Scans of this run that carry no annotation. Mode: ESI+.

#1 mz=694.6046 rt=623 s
[
357.2699 [0.04]
691.5778 [0.06]
692.5798 [0.02]
694.6034 [1.00]
]

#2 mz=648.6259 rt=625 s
[
184.1664 [0.03]
198.1847 [0.03]
212.1983 [0.04]
240.2325 [0.03]
254.2476 [0.02]
263.2353 [0.04]
266.2490 [0.03]
268.2633 [0.03]
350.3399 [1.00]
351.3440 [0.28]
352.3520 [0.04]
]

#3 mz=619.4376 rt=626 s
[
322.3052 [0.08]
617.3785 [0.06]
617.4329 [0.10]
619.4360 [1.00]
]

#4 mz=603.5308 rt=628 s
[
265.2549 [0.04]
603.5311 [1.00]
]

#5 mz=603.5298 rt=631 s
[
603.4082 [0.03]
603.5300 [1.00]
]

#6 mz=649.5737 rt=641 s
[
237.1179 [0.02]
647.4353 [0.02]
649.5731 [1.00]
]

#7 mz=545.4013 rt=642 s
[
543.4301 [0.05]
545.4023 [1.00]
]

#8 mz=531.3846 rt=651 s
[
191.1032 [0.03]
529.3542 [0.03]
531.3862 [1.00]
]

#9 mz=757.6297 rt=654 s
[
179.0649 [0.04]
195.0643 [0.04]
303.2356 [0.03]
459.3412 [0.18]
460.3473 [0.08]
601.5150 [0.17]
602.5128 [0.11]
757.6317 [1.00]
]

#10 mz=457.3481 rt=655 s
[
457.3487 [1.00]
]

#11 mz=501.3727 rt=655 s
[
499.2518 [0.06]
501.3770 [1.00]
]

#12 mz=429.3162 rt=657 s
[
237.1094 [0.07]
427.2619 [0.05]
427.3005 [0.06]
429.3172 [1.00]
]

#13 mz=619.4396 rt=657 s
[
342.3293 [0.04]
540.0065 [0.03]
617.3549 [0.04]
617.4330 [0.06]
617.5527 [0.06]
619.4370 [1.00]
]

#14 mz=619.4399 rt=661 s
[
197.0796 [0.02]
308.2934 [0.03]
323.1467 [0.02]
347.3011 [0.03]
475.9905 [0.02]
477.9829 [0.03]
540.0107 [0.04]
557.4125 [0.02]
616.5663 [0.03]
617.3450 [0.02]
617.4196 [0.02]
617.5434 [0.18]
619.4393 [1.00]
]

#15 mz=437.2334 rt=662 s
[
193.0831 [0.05]
249.1103 [0.04]
265.1022 [0.04]
267.1179 [0.07]
295.1494 [0.07]
307.1497 [0.05]
434.3922 [0.05]
435.2295 [0.11]
437.2341 [1.00]
]

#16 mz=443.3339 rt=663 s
[
197.0765 [0.07]
237.1082 [0.06]
441.2404 [0.05]
443.3324 [1.00]
]

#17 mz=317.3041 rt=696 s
[
152.9880 [0.07]
162.9723 [1.00]
180.9826 [0.89]
181.9909 [0.09]
198.9943 [0.32]
240.9865 [0.05]
259.0647 [0.05]
]

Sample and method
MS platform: maXis
Material: synthetic acyl ester mixture with fatty acid C19:0
Run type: standard
Method: LC-MS/MS, maXis Q-ToF, positive mode
Project: Synthetic mixtures of acyl esters
